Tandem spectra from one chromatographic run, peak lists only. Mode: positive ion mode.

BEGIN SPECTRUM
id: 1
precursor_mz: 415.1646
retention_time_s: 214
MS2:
(123.0433,0.04)
(189.0438,0.06)
(209.0476,0.20)
(209.0787,0.10)
(223.0913,0.05)
(227.0601,0.56)
(228.0612,0.04)
(245.0712,1.00)
(246.0706,0.12)
(263.0802,0.71)
(264.0863,0.06)
(281.0891,0.09)
(415.1667,0.11)
END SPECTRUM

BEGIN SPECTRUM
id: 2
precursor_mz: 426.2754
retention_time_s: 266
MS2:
(122.0965,0.05)
(123.0441,0.05)
(150.0908,0.05)
(178.0862,0.05)
(272.1501,0.06)
(286.1704,0.05)
(300.1859,0.14)
(301.1918,1.00)
(302.1959,0.28)
(426.2767,0.49)
END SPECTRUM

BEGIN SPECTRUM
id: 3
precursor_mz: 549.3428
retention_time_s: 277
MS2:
(137.0594,0.04)
(197.0800,0.05)
(299.1768,0.44)
(300.1841,1.00)
(301.1895,0.19)
(424.2602,0.12)
(425.2659,0.16)
(426.2742,0.05)
(549.3439,0.25)
END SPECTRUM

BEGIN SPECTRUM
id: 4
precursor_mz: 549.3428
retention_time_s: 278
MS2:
(123.0403,0.10)
(139.0069,0.04)
(175.0319,0.04)
(181.0838,0.04)
(195.0991,0.06)
(197.0810,0.04)
(211.0929,0.04)
(239.1732,0.04)
(285.1631,0.04)
(295.1574,0.05)
(299.1782,0.90)
(300.1854,1.00)
(301.1878,0.21)
(302.1880,0.06)
(424.2598,0.18)
(425.2686,0.26)
(426.2723,0.08)
(549.3475,0.23)
END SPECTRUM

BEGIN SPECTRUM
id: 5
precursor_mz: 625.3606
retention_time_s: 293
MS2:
(477.9907,0.05)
(540.0081,0.12)
(622.0313,1.00)
(623.0344,0.23)
END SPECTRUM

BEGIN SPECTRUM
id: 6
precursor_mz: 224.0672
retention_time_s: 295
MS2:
(119.0004,0.11)
(123.0792,0.08)
(164.9852,0.08)
(166.9866,0.11)
(169.0374,0.08)
(190.9997,0.62)
(192.0031,0.20)
(194.9951,0.08)
(207.0334,0.42)
(208.0376,0.10)
(209.0131,1.00)
(210.0102,0.26)
(211.0144,0.13)
END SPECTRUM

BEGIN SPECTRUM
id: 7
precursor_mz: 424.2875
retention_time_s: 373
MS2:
(155.0127,0.08)
(252.2713,1.00)
(253.2740,0.20)
(270.2823,0.21)
(271.2854,0.07)
(350.2453,0.06)
(424.2855,0.08)
END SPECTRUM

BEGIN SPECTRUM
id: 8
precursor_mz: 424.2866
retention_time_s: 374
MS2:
(155.0115,0.06)
(252.2716,1.00)
(253.2746,0.19)
(270.2813,0.25)
(350.2508,0.07)
(424.2840,0.05)
END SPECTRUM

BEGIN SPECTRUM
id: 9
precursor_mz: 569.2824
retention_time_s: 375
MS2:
(137.0595,0.05)
(163.0710,0.04)
(181.0828,0.04)
(193.0848,0.04)
(209.0795,0.04)
(237.1115,0.06)
(255.1226,0.04)
(267.1307,0.04)
(283.1208,0.04)
(307.1627,0.04)
(323.1493,0.04)
(325.1656,0.04)
(497.3107,0.07)
(523.2343,0.04)
(541.2859,0.05)
(567.2230,0.04)
(567.2627,0.09)
(569.2806,1.00)
END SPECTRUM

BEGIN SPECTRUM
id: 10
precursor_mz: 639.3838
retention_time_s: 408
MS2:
(89.0609,0.06)
(123.0445,0.09)
(137.0598,0.04)
(165.0904,0.06)
(177.1148,0.09)
(179.1071,0.08)
(181.0843,0.06)
(193.0853,0.06)
(197.0838,0.04)
(209.0830,0.06)
(237.1121,0.04)
(247.2085,0.06)
(295.1570,0.05)
(323.1491,0.05)
(337.1697,0.05)
(451.2323,0.06)
(637.3740,0.06)
(639.3824,1.00)
END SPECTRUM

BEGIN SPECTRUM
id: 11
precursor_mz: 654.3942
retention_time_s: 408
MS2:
(89.0600,0.06)
(123.0438,0.13)
(123.0827,0.07)
(133.0894,0.09)
(177.1155,0.05)
(181.0862,0.08)
(195.1044,0.05)
(199.0981,0.06)
(209.0757,0.07)
(293.1426,0.06)
(369.1966,0.06)
(375.2057,0.05)
(407.2086,0.07)
(451.2356,0.08)
(617.8759,0.05)
(651.3652,0.06)
(652.3826,0.07)
(654.3903,1.00)
END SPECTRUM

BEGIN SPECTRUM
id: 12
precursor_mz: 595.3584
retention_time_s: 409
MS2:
(89.0603,0.12)
(121.0650,0.07)
(123.0430,0.07)
(124.0821,0.04)
(133.0870,0.12)
(166.0917,0.04)
(177.1156,0.06)
(247.2120,0.06)
(251.1279,0.06)
(295.1583,0.04)
(407.2104,0.04)
(451.2334,0.07)
(566.0034,0.05)
(566.3303,0.04)
(566.6709,0.07)
(593.3505,0.09)
(593.6814,0.09)
(595.3542,1.00)
END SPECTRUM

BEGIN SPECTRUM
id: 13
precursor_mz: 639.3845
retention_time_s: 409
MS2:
(89.0598,0.06)
(97.0633,0.03)
(102.0691,0.03)
(121.0646,0.06)
(133.0879,0.09)
(137.0625,0.03)
(166.0912,0.03)
(223.0997,0.05)
(237.1132,0.04)
(247.2083,0.03)
(267.1256,0.03)
(407.2058,0.04)
(451.2364,0.04)
(595.3582,0.04)
(595.8637,0.03)
(610.3713,0.03)
(637.3685,0.04)
(639.3835,1.00)
END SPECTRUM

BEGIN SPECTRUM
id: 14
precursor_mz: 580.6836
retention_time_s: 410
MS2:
(89.0613,0.08)
(121.0666,0.07)
(133.0881,0.14)
(144.0791,0.06)
(165.0938,0.05)
(177.1156,0.06)
(247.2071,0.08)
(267.1223,0.04)
(271.1602,0.04)
(287.1510,0.04)
(407.2107,0.05)
(451.2360,0.05)
(495.2601,0.04)
(496.2681,0.04)
(551.3322,0.07)
(578.6715,0.12)
(579.0063,0.07)
(580.6793,1.00)
END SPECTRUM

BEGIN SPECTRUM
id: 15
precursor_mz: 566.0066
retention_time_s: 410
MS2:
(89.0577,0.09)
(109.1029,0.04)
(121.0634,0.06)
(123.0814,0.05)
(133.0893,0.11)
(147.0821,0.06)
(177.1176,0.09)
(197.0837,0.06)
(247.2115,0.08)
(287.1516,0.05)
(291.2357,0.04)
(363.1818,0.09)
(407.2086,0.12)
(451.2352,0.07)
(495.2700,0.06)
(563.9958,0.17)
(564.3326,0.20)
(566.0050,1.00)
END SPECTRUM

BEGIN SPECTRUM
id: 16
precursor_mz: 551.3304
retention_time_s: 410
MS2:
(89.0611,0.09)
(121.0653,0.15)
(123.0426,0.08)
(133.0881,0.10)
(177.1170,0.06)
(237.1129,0.06)
(291.2346,0.06)
(407.2084,0.12)
(453.2703,0.06)
(495.2761,0.13)
(522.2606,0.10)
(523.2781,0.53)
(524.2823,0.18)
(525.2926,0.18)
(535.2768,0.07)
(549.3252,0.20)
(549.6562,0.13)
(551.3267,1.00)
END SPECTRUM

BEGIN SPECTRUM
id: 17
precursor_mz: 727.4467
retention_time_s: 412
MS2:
(89.0614,0.03)
(102.0686,0.01)
(121.0671,0.02)
(124.0809,0.01)
(133.0875,0.06)
(144.0774,0.01)
(146.0956,0.01)
(166.0938,0.01)
(177.1152,0.03)
(247.2078,0.04)
(291.2352,0.02)
(407.2084,0.01)
(451.2391,0.01)
(452.2425,0.01)
(684.3969,0.01)
(724.4424,0.02)
(725.4417,0.01)
(727.4430,1.00)
END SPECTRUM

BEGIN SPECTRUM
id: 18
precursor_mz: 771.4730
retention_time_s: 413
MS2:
(89.0607,0.02)
(121.0654,0.02)
(123.0432,0.02)
(133.0868,0.06)
(149.0961,0.01)
(155.1017,0.02)
(165.0939,0.01)
(177.1152,0.03)
(197.0829,0.01)
(247.2089,0.02)
(291.2366,0.03)
(451.2407,0.01)
(705.4268,0.01)
(705.9325,0.01)
(727.9436,0.01)
(768.9526,0.01)
(769.4734,0.01)
(771.4697,1.00)
END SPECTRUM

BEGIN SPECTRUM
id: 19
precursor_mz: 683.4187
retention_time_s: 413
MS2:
(89.0607,0.02)
(102.0684,0.01)
(121.0651,0.02)
(124.0819,0.01)
(133.0872,0.05)
(144.0765,0.01)
(165.0925,0.01)
(177.1141,0.02)
(247.2084,0.02)
(291.2345,0.02)
(407.2077,0.01)
(451.2409,0.01)
(495.2576,0.01)
(639.3972,0.01)
(640.3606,0.01)
(680.4100,0.01)
(681.4175,0.01)
(683.4171,1.00)
END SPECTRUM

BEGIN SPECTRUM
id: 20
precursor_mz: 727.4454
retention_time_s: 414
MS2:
(89.0604,0.01)
(102.0687,0.01)
(121.0662,0.02)
(133.0868,0.03)
(144.0797,0.01)
(147.0837,0.01)
(165.0928,0.02)
(166.0961,0.01)
(177.1127,0.02)
(197.0817,0.01)
(235.1383,0.01)
(237.1103,0.02)
(247.2078,0.03)
(291.2357,0.01)
(661.4037,0.01)
(684.4108,0.01)
(724.4172,0.01)
(727.4432,1.00)
END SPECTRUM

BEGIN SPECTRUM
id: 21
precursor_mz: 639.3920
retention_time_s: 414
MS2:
(89.0622,0.02)
(121.0659,0.02)
(123.0409,0.01)
(123.0817,0.01)
(133.0878,0.02)
(165.0944,0.01)
(177.1176,0.01)
(209.0840,0.01)
(221.1412,0.01)
(247.2071,0.02)
(291.2375,0.01)
(363.1841,0.01)
(407.2122,0.01)
(452.2355,0.01)
(495.2619,0.01)
(637.3788,0.01)
(637.4500,0.01)
(639.3887,1.00)
END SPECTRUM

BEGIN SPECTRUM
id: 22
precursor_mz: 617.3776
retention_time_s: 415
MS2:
(121.0664,0.03)
(133.0864,0.03)
(165.0938,0.02)
(177.1145,0.02)
(181.0856,0.02)
(287.9530,0.02)
(289.9484,0.02)
(331.9631,0.02)
(393.9777,0.03)
(413.9830,0.03)
(415.9828,0.02)
(455.9924,0.03)
(475.9964,0.04)
(477.9929,0.07)
(540.0140,0.14)
(558.0250,0.05)
(614.3629,0.03)
(617.3762,1.00)
END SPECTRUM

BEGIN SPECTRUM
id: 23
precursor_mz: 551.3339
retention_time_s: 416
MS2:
(71.0868,0.02)
(85.1015,0.03)
(89.0587,0.04)
(95.0877,0.02)
(119.0889,0.02)
(121.0658,0.05)
(123.0442,0.06)
(123.0831,0.02)
(133.0860,0.05)
(193.0884,0.03)
(247.2085,0.02)
(251.0867,0.03)
(523.2762,0.06)
(524.2519,0.03)
(525.2913,0.03)
(549.3201,0.02)
(549.6562,0.02)
(551.3353,1.00)
END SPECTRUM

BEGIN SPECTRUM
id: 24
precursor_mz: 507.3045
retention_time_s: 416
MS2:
(121.0659,0.08)
(193.0847,0.04)
(205.0831,0.04)
(209.0794,0.07)
(240.1128,0.04)
(247.2050,0.05)
(251.0938,0.07)
(251.1281,0.09)
(295.1549,0.05)
(307.1561,0.04)
(319.2304,0.06)
(361.1864,0.05)
(407.2104,0.04)
(495.2668,0.06)
(504.7968,0.05)
(505.2946,0.07)
(505.3231,0.09)
(507.3094,1.00)
END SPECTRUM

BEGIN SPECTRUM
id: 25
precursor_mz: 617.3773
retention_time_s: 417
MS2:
(121.0657,0.04)
(123.0435,0.03)
(133.0854,0.03)
(144.0777,0.03)
(177.1107,0.04)
(181.0872,0.04)
(197.0813,0.04)
(209.0802,0.04)
(393.9749,0.09)
(413.9833,0.06)
(415.9799,0.03)
(455.9917,0.06)
(475.9988,0.09)
(477.9961,0.12)
(540.0115,0.24)
(558.0200,0.09)
(614.3638,0.04)
(617.3762,1.00)
END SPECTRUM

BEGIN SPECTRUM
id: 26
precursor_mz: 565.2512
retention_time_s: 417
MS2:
(123.0418,0.02)
(123.0833,0.01)
(137.0580,0.02)
(151.0762,0.01)
(209.0797,0.02)
(223.0940,0.01)
(255.1235,0.01)
(267.1204,0.01)
(321.1744,0.01)
(495.2579,0.02)
(506.1935,0.02)
(506.2395,0.04)
(507.2399,0.01)
(521.2544,0.03)
(537.2617,0.02)
(539.2682,0.01)
(563.3644,0.01)
(565.2519,1.00)
END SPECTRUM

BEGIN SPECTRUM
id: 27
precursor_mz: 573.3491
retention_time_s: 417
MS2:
(89.0585,0.05)
(97.0629,0.06)
(121.0665,0.07)
(123.0427,0.05)
(133.0866,0.07)
(134.0896,0.05)
(137.0585,0.10)
(181.0848,0.09)
(195.1046,0.07)
(197.0818,0.08)
(209.0822,0.05)
(211.0965,0.05)
(237.1153,0.06)
(251.1261,0.07)
(329.1613,0.06)
(407.2094,0.05)
(570.3369,0.05)
(573.3494,1.00)
END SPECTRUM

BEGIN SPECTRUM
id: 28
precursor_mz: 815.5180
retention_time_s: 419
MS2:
(123.0429,0.03)
(137.0592,0.03)
(177.0936,0.02)
(181.0879,0.01)
(193.0899,0.02)
(195.0991,0.03)
(237.1105,0.02)
(253.1075,0.02)
(255.1201,0.02)
(269.1377,0.02)
(295.1612,0.02)
(307.1542,0.01)
(329.1622,0.02)
(367.1770,0.01)
(367.2217,0.01)
(397.1922,0.02)
(813.4975,0.02)
(815.5191,1.00)
END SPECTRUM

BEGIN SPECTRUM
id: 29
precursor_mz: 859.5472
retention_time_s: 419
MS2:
(123.0410,0.02)
(193.0874,0.02)
(197.0796,0.03)
(237.1136,0.03)
(253.1068,0.02)
(255.1219,0.02)
(263.1669,0.02)
(269.1404,0.02)
(295.1218,0.02)
(311.1495,0.02)
(327.1431,0.02)
(343.1809,0.02)
(367.1828,0.02)
(399.2082,0.03)
(427.2025,0.02)
(443.2386,0.02)
(479.2989,0.02)
(859.5462,1.00)
END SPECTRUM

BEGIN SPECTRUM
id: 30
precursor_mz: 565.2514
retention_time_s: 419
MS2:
(121.0667,0.02)
(123.0453,0.03)
(123.0831,0.03)
(137.0956,0.04)
(179.0691,0.03)
(193.0819,0.02)
(197.0822,0.04)
(267.1238,0.02)
(293.1395,0.04)
(295.1184,0.03)
(305.1451,0.02)
(307.1564,0.02)
(451.2329,0.02)
(493.2649,0.04)
(506.2326,0.04)
(537.2473,0.06)
(563.3408,0.02)
(565.2519,1.00)
END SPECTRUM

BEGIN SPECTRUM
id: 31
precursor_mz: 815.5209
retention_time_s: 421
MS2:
(123.0426,0.06)
(137.0573,0.06)
(179.0695,0.03)
(195.1084,0.03)
(197.0801,0.03)
(237.1137,0.03)
(255.1221,0.07)
(267.1212,0.05)
(279.1635,0.04)
(311.1476,0.03)
(329.1556,0.03)
(341.1647,0.04)
(387.2232,0.04)
(397.1891,0.04)
(437.2112,0.04)
(441.2115,0.04)
(813.4299,0.03)
(815.5203,1.00)
END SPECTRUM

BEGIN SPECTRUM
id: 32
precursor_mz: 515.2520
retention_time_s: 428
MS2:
(109.1032,0.23)
(121.0606,0.21)
(123.0430,1.00)
(123.0834,0.30)
(137.0587,0.33)
(165.0572,0.22)
(179.0670,0.23)
(181.0860,0.28)
(193.0858,0.24)
(195.1020,0.30)
(197.0806,0.34)
(209.1188,0.18)
(235.1346,0.19)
(237.1108,0.26)
(255.1205,0.44)
(295.1963,0.19)
(309.1339,0.22)
(513.2685,0.25)
END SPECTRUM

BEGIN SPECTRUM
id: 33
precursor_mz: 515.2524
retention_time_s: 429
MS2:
(123.0431,1.00)
(123.0819,0.40)
(137.0576,0.93)
(165.0533,0.45)
(177.0896,0.34)
(181.0872,0.77)
(183.0682,0.45)
(195.1001,0.48)
(197.0795,0.46)
(209.0797,0.36)
(211.0961,0.33)
(237.1097,0.55)
(239.0886,0.57)
(249.1093,0.33)
(255.1203,0.48)
(283.1145,0.37)
(325.1700,0.47)
(513.3555,0.54)
END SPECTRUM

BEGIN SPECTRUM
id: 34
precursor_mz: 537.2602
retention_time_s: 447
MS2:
(123.0438,0.09)
(137.0613,0.04)
(149.0987,0.04)
(209.0787,0.04)
(251.1253,0.05)
(255.1247,0.04)
(267.1256,0.04)
(279.1186,0.03)
(295.1562,0.06)
(393.2154,0.03)
(464.2279,0.33)
(465.2332,0.09)
(466.2286,0.04)
(509.2606,0.08)
(519.2436,0.03)
(535.3011,0.05)
(535.3804,0.07)
(537.2538,1.00)
END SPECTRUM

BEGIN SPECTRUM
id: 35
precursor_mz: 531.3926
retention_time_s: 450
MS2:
(113.0614,0.02)
(123.0432,0.06)
(123.0805,0.02)
(137.0612,0.05)
(165.0529,0.04)
(181.0857,0.05)
(195.1006,0.04)
(197.0818,0.03)
(209.0807,0.02)
(209.1202,0.02)
(211.0955,0.02)
(221.1163,0.02)
(237.1105,0.04)
(253.1076,0.03)
(267.1243,0.03)
(295.1556,0.02)
(329.1479,0.02)
(531.3925,1.00)
END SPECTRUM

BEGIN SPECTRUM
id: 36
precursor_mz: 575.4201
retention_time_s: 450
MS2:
(121.1006,0.03)
(123.0438,0.15)
(137.0556,0.03)
(149.1363,0.03)
(179.0703,0.04)
(179.1080,0.04)
(181.0871,0.07)
(183.0638,0.03)
(195.1015,0.05)
(237.1149,0.06)
(253.1442,0.05)
(255.1283,0.05)
(269.1371,0.03)
(283.1238,0.04)
(295.1562,0.03)
(329.1595,0.05)
(573.2894,0.04)
(575.4220,1.00)
END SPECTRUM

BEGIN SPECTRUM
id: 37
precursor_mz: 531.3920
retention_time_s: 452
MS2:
(123.0426,0.15)
(137.0594,0.14)
(139.0719,0.06)
(179.0705,0.09)
(181.0868,0.09)
(193.0838,0.07)
(195.1020,0.07)
(197.0810,0.17)
(209.0785,0.09)
(237.1124,0.11)
(239.1266,0.05)
(251.1270,0.08)
(255.1266,0.07)
(267.1168,0.06)
(271.1188,0.08)
(343.1726,0.05)
(529.2598,0.05)
(531.3915,1.00)
END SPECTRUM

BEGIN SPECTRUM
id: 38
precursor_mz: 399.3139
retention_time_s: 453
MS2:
(123.0417,0.11)
(123.0808,0.08)
(123.1181,0.04)
(137.0621,0.06)
(171.0390,0.05)
(175.0175,0.04)
(179.1106,0.05)
(181.0853,0.08)
(193.0880,0.07)
(197.0806,0.10)
(207.1028,0.06)
(209.0804,0.10)
(223.1012,0.05)
(255.1243,0.07)
(267.1225,0.05)
(269.0991,0.07)
(295.1518,0.05)
(399.3119,1.00)
END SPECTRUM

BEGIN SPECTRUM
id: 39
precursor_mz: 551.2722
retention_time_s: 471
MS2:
(123.0441,0.06)
(181.0830,0.05)
(293.1348,0.04)
(478.2434,0.06)
(495.2805,0.06)
(521.2564,0.11)
(522.2639,0.04)
(523.2795,0.19)
(524.2794,0.06)
(549.2566,1.00)
(551.2712,0.78)
END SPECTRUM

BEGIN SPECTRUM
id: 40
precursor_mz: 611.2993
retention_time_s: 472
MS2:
(123.0415,0.15)
(137.0588,0.18)
(139.0774,0.12)
(181.0835,0.17)
(193.0864,0.14)
(197.0790,0.11)
(237.1099,0.11)
(253.1449,0.18)
(255.1228,0.11)
(477.2302,0.14)
(533.2603,0.12)
(549.2551,0.24)
(550.2610,0.21)
(551.2606,0.18)
(552.2715,0.14)
(593.2822,0.20)
(609.2805,0.46)
(611.2919,1.00)
END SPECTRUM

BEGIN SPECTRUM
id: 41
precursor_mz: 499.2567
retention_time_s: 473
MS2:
(97.0654,0.35)
(123.0433,0.77)
(137.0591,0.77)
(179.1046,0.32)
(181.0855,1.00)
(183.0664,0.28)
(195.1018,0.58)
(197.0813,0.38)
(211.0947,0.34)
(237.1110,0.37)
(251.1284,0.40)
(255.1213,0.38)
(293.1765,0.28)
(295.1551,0.33)
(309.1692,0.40)
(311.1549,0.28)
(497.2760,0.49)
(497.3694,0.27)
END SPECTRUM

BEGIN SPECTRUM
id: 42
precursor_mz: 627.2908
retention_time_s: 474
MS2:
(123.0444,0.14)
(137.0591,0.19)
(181.0848,0.14)
(329.1574,0.12)
(453.2383,0.13)
(468.2624,0.14)
(495.2842,0.16)
(496.2841,0.12)
(523.2751,0.20)
(538.2685,0.26)
(539.2771,0.21)
(540.2805,0.45)
(565.2537,0.15)
(567.2638,0.39)
(568.2695,0.19)
(624.0367,0.31)
(625.2744,0.39)
(627.2897,1.00)
END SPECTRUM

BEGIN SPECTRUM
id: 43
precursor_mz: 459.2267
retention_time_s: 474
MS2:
(95.0851,0.07)
(109.1014,0.06)
(111.0846,0.06)
(121.0634,0.07)
(123.0438,0.33)
(137.0581,0.15)
(181.0853,0.12)
(191.1082,0.05)
(195.1014,0.05)
(197.0802,0.17)
(197.1355,0.05)
(237.1119,0.07)
(255.1210,0.08)
(267.1196,0.05)
(269.1404,0.06)
(329.1609,0.14)
(403.3208,0.07)
(457.3556,1.00)
END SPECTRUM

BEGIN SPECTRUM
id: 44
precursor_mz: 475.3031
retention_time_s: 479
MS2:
(95.0511,0.05)
(123.0440,0.17)
(139.0766,0.10)
(164.0869,0.05)
(179.0652,0.05)
(181.0865,0.06)
(197.0888,0.09)
(251.0484,1.00)
(252.0518,0.14)
(255.1190,0.05)
(269.0623,0.06)
(269.1407,0.10)
(307.1127,0.97)
(308.1172,0.14)
(309.1171,0.05)
(363.1773,0.79)
(364.1793,0.22)
(473.3511,0.07)
END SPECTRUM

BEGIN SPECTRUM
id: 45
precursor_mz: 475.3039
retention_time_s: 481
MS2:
(107.0846,0.09)
(121.0614,0.10)
(123.0436,0.16)
(123.0822,0.11)
(137.1002,0.08)
(179.0700,0.12)
(195.1019,0.12)
(197.0813,0.15)
(209.0821,0.07)
(251.0498,1.00)
(252.0515,0.17)
(281.1405,0.09)
(307.1122,0.79)
(308.1219,0.20)
(363.1752,0.64)
(364.1794,0.09)
(473.3295,0.11)
(475.3092,0.13)
END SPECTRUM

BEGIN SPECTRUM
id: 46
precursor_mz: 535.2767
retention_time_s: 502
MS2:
(434.2474,0.01)
(435.2563,0.02)
(436.2674,0.02)
(437.2741,0.04)
(447.2241,0.03)
(449.2388,0.04)
(450.2412,0.01)
(461.2384,0.01)
(462.2438,0.01)
(463.2910,0.03)
(476.2634,0.03)
(506.2368,0.01)
(507.2812,0.07)
(508.2527,0.03)
(508.2758,0.03)
(509.2966,0.08)
(510.3001,0.02)
(535.2767,1.00)
END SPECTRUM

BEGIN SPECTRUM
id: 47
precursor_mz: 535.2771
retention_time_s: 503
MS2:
(435.2265,0.02)
(435.2614,0.03)
(436.2641,0.02)
(437.2761,0.05)
(447.2237,0.03)
(449.2421,0.04)
(462.2449,0.01)
(463.2912,0.03)
(465.3056,0.01)
(476.2651,0.03)
(477.2684,0.01)
(506.2368,0.02)
(507.2823,0.05)
(508.2601,0.03)
(509.2977,0.08)
(510.3000,0.02)
(520.2563,0.01)
(535.2770,1.00)
END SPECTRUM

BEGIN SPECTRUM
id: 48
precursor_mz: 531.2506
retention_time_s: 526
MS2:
(99.0450,0.18)
(123.0419,1.00)
(137.0588,0.53)
(179.0687,0.18)
(181.0865,0.47)
(183.0658,0.30)
(193.0817,0.36)
(197.0799,0.72)
(209.0819,0.26)
(211.0979,0.26)
(237.1123,0.39)
(239.1268,0.18)
(251.1283,0.21)
(255.1230,0.39)
(267.1231,0.30)
(325.1681,0.24)
(529.2764,0.20)
(529.4196,0.79)
END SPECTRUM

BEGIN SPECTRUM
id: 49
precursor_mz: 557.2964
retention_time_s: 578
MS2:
(123.0427,1.00)
(137.0588,0.63)
(179.0680,0.26)
(181.0836,0.53)
(193.0868,0.31)
(195.0992,0.37)
(197.0809,0.37)
(209.0809,0.28)
(223.0981,0.21)
(235.1301,0.22)
(237.1129,0.39)
(251.1281,0.25)
(253.1082,0.22)
(255.1208,0.39)
(295.1521,0.31)
(311.1493,0.27)
(555.2853,0.24)
(557.3024,0.24)
END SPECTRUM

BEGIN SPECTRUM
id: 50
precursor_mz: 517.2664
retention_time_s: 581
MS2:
(121.0649,0.27)
(123.0427,1.00)
(137.0579,0.51)
(165.0537,0.16)
(177.0904,0.22)
(181.0854,0.35)
(183.0635,0.23)
(193.0860,0.24)
(195.1010,0.27)
(197.0796,0.54)
(209.0802,0.22)
(237.1124,0.30)
(238.1183,0.20)
(253.1419,0.18)
(255.1227,0.47)
(515.3727,0.20)
(515.4492,0.93)
(517.2701,0.23)
END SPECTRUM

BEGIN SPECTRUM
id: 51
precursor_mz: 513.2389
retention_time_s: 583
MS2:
(123.0429,1.00)
(137.0578,0.33)
(165.0546,0.20)
(177.0903,0.20)
(181.0834,0.41)
(193.0862,0.19)
(195.1000,0.34)
(197.0818,0.33)
(209.0815,0.23)
(211.0968,0.20)
(221.1170,0.19)
(237.1125,0.41)
(239.0909,0.21)
(251.1318,0.23)
(255.1224,0.19)
(267.1215,0.26)
(311.1479,0.21)
(511.2522,0.19)
END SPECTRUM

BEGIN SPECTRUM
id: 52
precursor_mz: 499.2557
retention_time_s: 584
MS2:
(121.0640,0.25)
(123.0429,1.00)
(137.0581,0.39)
(139.0747,0.23)
(177.0914,0.27)
(179.0690,0.22)
(181.0854,0.57)
(183.0654,0.31)
(195.1009,0.46)
(197.0793,0.41)
(209.0827,0.24)
(223.0980,0.26)
(237.1136,0.52)
(251.1263,0.28)
(255.1261,0.32)
(309.1702,0.30)
(497.2739,0.37)
(499.2546,0.27)
END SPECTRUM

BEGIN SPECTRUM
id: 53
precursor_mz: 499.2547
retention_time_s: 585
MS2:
(123.0423,1.00)
(137.0588,0.45)
(177.0900,0.24)
(179.0701,0.27)
(179.1072,0.32)
(181.0859,0.94)
(193.0855,0.33)
(195.1013,0.46)
(197.0802,0.45)
(209.0797,0.39)
(223.0967,0.28)
(237.1117,0.58)
(251.1271,0.36)
(255.1226,0.40)
(267.1197,0.34)
(295.1533,0.26)
(497.2693,0.23)
(499.2582,0.25)
END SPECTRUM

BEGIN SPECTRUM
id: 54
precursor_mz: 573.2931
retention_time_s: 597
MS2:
(123.0423,1.00)
(137.0597,0.43)
(163.0767,0.20)
(179.0694,0.29)
(181.0844,0.53)
(193.0853,0.20)
(195.1008,0.28)
(197.0811,0.46)
(211.0959,0.33)
(221.1169,0.25)
(223.0958,0.22)
(237.1120,0.31)
(239.1302,0.20)
(255.1236,0.59)
(295.1557,0.30)
(329.1581,0.27)
(571.4755,0.22)
(573.3004,0.29)
END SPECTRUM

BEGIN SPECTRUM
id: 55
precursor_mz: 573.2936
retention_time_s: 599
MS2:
(123.0427,1.00)
(137.0587,0.42)
(181.0854,0.97)
(183.0648,0.23)
(193.0842,0.24)
(195.1013,0.39)
(197.0796,0.37)
(209.0799,0.48)
(235.1330,0.25)
(237.1108,0.44)
(239.1267,0.23)
(253.1057,0.22)
(255.1227,0.42)
(267.1228,0.29)
(295.1520,0.47)
(311.1521,0.34)
(329.1590,0.33)
(573.3003,0.28)
END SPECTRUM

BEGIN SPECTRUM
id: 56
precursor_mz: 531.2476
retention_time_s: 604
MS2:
(121.0627,0.18)
(123.0430,1.00)
(137.0583,0.35)
(179.0703,0.28)
(181.0856,0.44)
(183.0639,0.23)
(195.1016,0.38)
(197.0790,0.46)
(209.0822,0.30)
(211.0940,0.23)
(221.1173,0.19)
(223.0970,0.20)
(237.1117,0.26)
(255.1224,0.51)
(267.1228,0.20)
(269.1371,0.22)
(529.4330,0.36)
(529.4595,0.41)
END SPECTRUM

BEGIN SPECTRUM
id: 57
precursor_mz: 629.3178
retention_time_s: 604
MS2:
(123.0424,1.00)
(137.0572,0.59)
(181.0859,0.72)
(193.0836,0.34)
(195.1013,0.34)
(197.0800,0.48)
(209.0815,0.44)
(223.0977,0.42)
(237.1137,0.61)
(253.1077,0.27)
(253.1411,0.27)
(255.1267,0.37)
(295.1538,0.36)
(325.1656,0.28)
(329.1599,0.67)
(341.1618,0.39)
(627.3437,0.30)
(627.5348,0.32)
END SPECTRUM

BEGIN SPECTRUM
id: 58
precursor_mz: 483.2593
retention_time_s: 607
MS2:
(123.0426,1.00)
(163.0743,0.23)
(179.0698,0.22)
(181.0860,0.51)
(195.1002,0.27)
(209.0808,0.45)
(209.1171,0.19)
(221.1173,0.19)
(223.0990,0.18)
(235.1325,0.23)
(237.1120,0.54)
(293.1399,0.20)
(295.1546,0.39)
(309.1689,0.19)
(353.1975,0.18)
(481.2504,0.25)
(481.2867,0.18)
(483.2586,0.28)
END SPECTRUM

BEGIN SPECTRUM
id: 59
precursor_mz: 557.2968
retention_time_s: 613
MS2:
(123.0429,1.00)
(137.0579,0.41)
(179.0683,0.21)
(181.0857,0.45)
(183.0652,0.22)
(193.0870,0.19)
(195.1000,0.41)
(197.0789,0.33)
(209.0784,0.21)
(221.1158,0.20)
(223.0960,0.26)
(235.1332,0.19)
(237.1127,0.41)
(253.1462,0.19)
(255.1231,0.41)
(295.1548,0.27)
(555.2921,0.21)
(557.2949,0.18)
END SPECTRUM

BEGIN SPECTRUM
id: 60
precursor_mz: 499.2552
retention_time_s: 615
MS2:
(121.0639,0.26)
(123.0427,1.00)
(137.0575,0.35)
(179.0691,0.28)
(181.0844,0.66)
(193.0868,0.34)
(195.1003,0.32)
(209.0802,0.28)
(221.1188,0.21)
(223.0951,0.21)
(235.1321,0.25)
(237.1111,0.49)
(251.1284,0.28)
(253.1076,0.29)
(255.1225,0.36)
(295.1533,0.28)
(311.1541,0.21)
(499.2562,0.23)
END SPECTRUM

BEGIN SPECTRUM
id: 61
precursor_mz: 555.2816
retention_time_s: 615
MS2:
(123.0422,1.00)
(137.0584,0.43)
(177.0912,0.44)
(181.0851,0.70)
(193.0857,0.38)
(195.1013,0.58)
(197.0812,0.35)
(209.0799,0.34)
(221.1162,0.26)
(223.0961,0.40)
(235.1331,0.26)
(237.1116,0.88)
(251.1281,0.34)
(255.1215,0.29)
(267.1239,0.33)
(295.1555,0.40)
(311.1480,0.31)
(555.2827,0.24)
END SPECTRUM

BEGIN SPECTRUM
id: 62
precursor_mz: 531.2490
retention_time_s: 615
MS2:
(121.0640,0.21)
(123.0423,1.00)
(137.0597,0.36)
(179.0697,0.24)
(181.0846,0.43)
(183.0647,0.31)
(193.0848,0.21)
(195.0998,0.28)
(197.0803,0.50)
(207.0983,0.19)
(209.0798,0.48)
(211.0957,0.22)
(223.0949,0.21)
(255.1227,0.51)
(267.1217,0.20)
(529.2734,0.23)
(529.4264,0.22)
(529.4598,0.27)
END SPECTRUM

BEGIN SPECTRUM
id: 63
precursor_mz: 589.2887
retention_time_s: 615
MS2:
(123.0429,1.00)
(137.0571,0.38)
(181.0855,0.48)
(183.0667,0.18)
(193.0868,0.19)
(195.1016,0.25)
(197.0792,0.42)
(211.0969,0.23)
(237.1134,0.24)
(255.1224,0.46)
(269.1367,0.21)
(295.1540,0.20)
(311.1471,0.23)
(313.1651,0.18)
(329.1595,0.40)
(587.3113,0.19)
(587.5059,0.18)
(589.2886,0.20)
END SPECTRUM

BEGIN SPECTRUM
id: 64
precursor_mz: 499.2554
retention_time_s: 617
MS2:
(123.0427,1.00)
(137.0586,0.52)
(177.0895,0.30)
(179.0699,0.25)
(181.0863,0.64)
(183.0652,0.28)
(193.0855,0.28)
(195.1020,0.56)
(197.0803,0.35)
(223.0973,0.46)
(235.1307,0.27)
(237.1136,0.73)
(251.1272,0.24)
(253.1434,0.26)
(255.1242,0.49)
(295.1532,0.46)
(309.1715,0.43)
(497.2757,0.29)
END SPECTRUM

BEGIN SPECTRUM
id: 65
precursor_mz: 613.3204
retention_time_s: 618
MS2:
(123.0428,1.00)
(137.0583,0.61)
(179.0711,0.35)
(181.0853,0.62)
(193.0851,0.34)
(195.1015,0.35)
(197.0815,0.45)
(209.0805,0.35)
(223.0975,0.31)
(235.1328,0.26)
(237.1127,0.33)
(255.1247,0.27)
(295.1564,0.43)
(309.1337,0.27)
(311.1473,0.34)
(313.1682,0.26)
(323.1523,0.27)
(329.1620,0.40)
END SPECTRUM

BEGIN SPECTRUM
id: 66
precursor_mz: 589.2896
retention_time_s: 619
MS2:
(123.0421,1.00)
(137.0581,0.44)
(181.0858,0.65)
(195.1005,0.34)
(197.0795,0.82)
(209.0804,0.32)
(211.0967,0.41)
(237.1129,0.26)
(251.1297,0.27)
(253.1443,0.28)
(255.1205,0.48)
(295.1542,0.29)
(311.1486,0.36)
(329.1581,0.54)
(587.3040,0.37)
(587.4706,0.26)
(587.5065,0.35)
(587.5535,0.25)
END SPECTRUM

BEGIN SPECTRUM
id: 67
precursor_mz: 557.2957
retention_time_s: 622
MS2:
(123.0428,1.00)
(137.0588,0.64)
(177.0908,0.33)
(181.0845,0.90)
(193.0850,0.32)
(195.1014,0.63)
(197.0786,0.52)
(209.0806,0.45)
(223.0959,0.44)
(237.1106,0.69)
(251.1279,0.41)
(255.1245,0.59)
(267.1224,0.41)
(295.1546,0.45)
(313.1672,0.36)
(325.1636,0.32)
(555.2903,0.38)
(557.2932,0.41)
END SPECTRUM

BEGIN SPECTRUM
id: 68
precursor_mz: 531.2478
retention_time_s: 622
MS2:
(121.0632,0.20)
(123.0430,1.00)
(137.0594,0.69)
(179.0694,0.29)
(181.0835,0.40)
(193.0871,0.32)
(195.1006,0.37)
(197.0815,0.56)
(209.0790,0.32)
(211.0947,0.27)
(223.0946,0.22)
(237.1105,0.24)
(251.1264,0.24)
(255.1226,0.45)
(267.1258,0.23)
(269.1405,0.29)
(283.1195,0.24)
(529.4614,0.31)
END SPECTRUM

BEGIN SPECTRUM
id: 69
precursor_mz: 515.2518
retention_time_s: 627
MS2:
(123.0419,1.00)
(137.0590,0.58)
(179.0683,0.28)
(179.1069,0.27)
(181.0844,0.94)
(193.0853,0.25)
(195.1003,0.56)
(197.0796,0.75)
(209.0798,0.32)
(211.0969,0.35)
(223.0956,0.30)
(237.1127,0.72)
(251.1286,0.25)
(255.1224,0.59)
(267.1215,0.26)
(295.1552,0.26)
(311.1472,0.25)
(325.1634,0.36)
END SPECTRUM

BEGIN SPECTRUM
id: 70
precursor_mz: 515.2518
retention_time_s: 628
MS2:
(121.0629,0.16)
(123.0423,1.00)
(137.0600,0.36)
(165.0524,0.19)
(179.0680,0.15)
(181.0849,0.62)
(193.0841,0.19)
(195.1018,0.40)
(197.0807,0.48)
(209.0806,0.37)
(223.0968,0.21)
(235.1338,0.18)
(237.1126,0.48)
(251.1273,0.27)
(255.1208,0.36)
(267.1219,0.19)
(271.1161,0.18)
(325.1625,0.18)
END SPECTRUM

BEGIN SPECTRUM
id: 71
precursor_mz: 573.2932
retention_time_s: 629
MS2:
(123.0431,1.00)
(137.0586,0.45)
(179.0693,0.30)
(181.0846,0.54)
(193.0863,0.24)
(195.1008,0.39)
(197.0806,0.43)
(209.0797,0.29)
(211.0970,0.20)
(223.0965,0.22)
(237.1104,0.51)
(253.1397,0.27)
(255.1242,0.45)
(295.1525,0.33)
(311.1500,0.20)
(329.1607,0.54)
(571.3140,0.25)
(571.5086,0.90)
END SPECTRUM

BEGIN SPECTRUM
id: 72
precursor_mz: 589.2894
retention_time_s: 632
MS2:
(123.0426,1.00)
(137.0585,0.43)
(181.0851,0.65)
(193.0863,0.25)
(195.1015,0.48)
(197.0800,0.79)
(209.0804,0.33)
(211.0980,0.28)
(237.1124,0.45)
(251.1287,0.30)
(255.1222,0.64)
(295.1503,0.24)
(311.1489,0.32)
(313.1634,0.24)
(329.1606,0.65)
(587.4341,0.24)
(587.4963,0.30)
(587.5552,0.26)
END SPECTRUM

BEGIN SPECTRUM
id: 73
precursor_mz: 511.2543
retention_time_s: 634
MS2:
(123.0423,1.00)
(137.0591,0.30)
(165.0534,0.28)
(181.0855,0.61)
(193.0874,0.33)
(195.1005,0.26)
(197.0809,0.26)
(209.0790,0.64)
(223.0967,0.46)
(237.1125,0.46)
(249.1115,0.27)
(251.1290,0.36)
(255.1211,0.27)
(267.1234,0.41)
(295.1533,0.48)
(509.2525,0.37)
(509.3102,0.31)
(511.2583,0.30)
END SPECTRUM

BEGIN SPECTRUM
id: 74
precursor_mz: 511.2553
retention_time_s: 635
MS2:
(123.0420,1.00)
(137.0582,0.46)
(179.0682,0.25)
(179.1069,0.23)
(181.0865,0.63)
(193.0847,0.23)
(195.1002,0.25)
(197.0796,0.33)
(209.0816,0.52)
(223.0962,0.30)
(235.1325,0.29)
(237.1134,0.54)
(251.1276,0.37)
(267.1233,0.25)
(307.1524,0.26)
(323.1521,0.22)
(509.2730,0.30)
(511.2589,0.25)
END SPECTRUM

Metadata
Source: Ceratotherium simum simum
MS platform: maXis
Preparation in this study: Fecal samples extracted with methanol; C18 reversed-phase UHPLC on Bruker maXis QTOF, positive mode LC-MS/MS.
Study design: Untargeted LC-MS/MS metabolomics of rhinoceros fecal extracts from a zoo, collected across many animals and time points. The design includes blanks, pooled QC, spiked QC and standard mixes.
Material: feces
Extract: methanol
Method: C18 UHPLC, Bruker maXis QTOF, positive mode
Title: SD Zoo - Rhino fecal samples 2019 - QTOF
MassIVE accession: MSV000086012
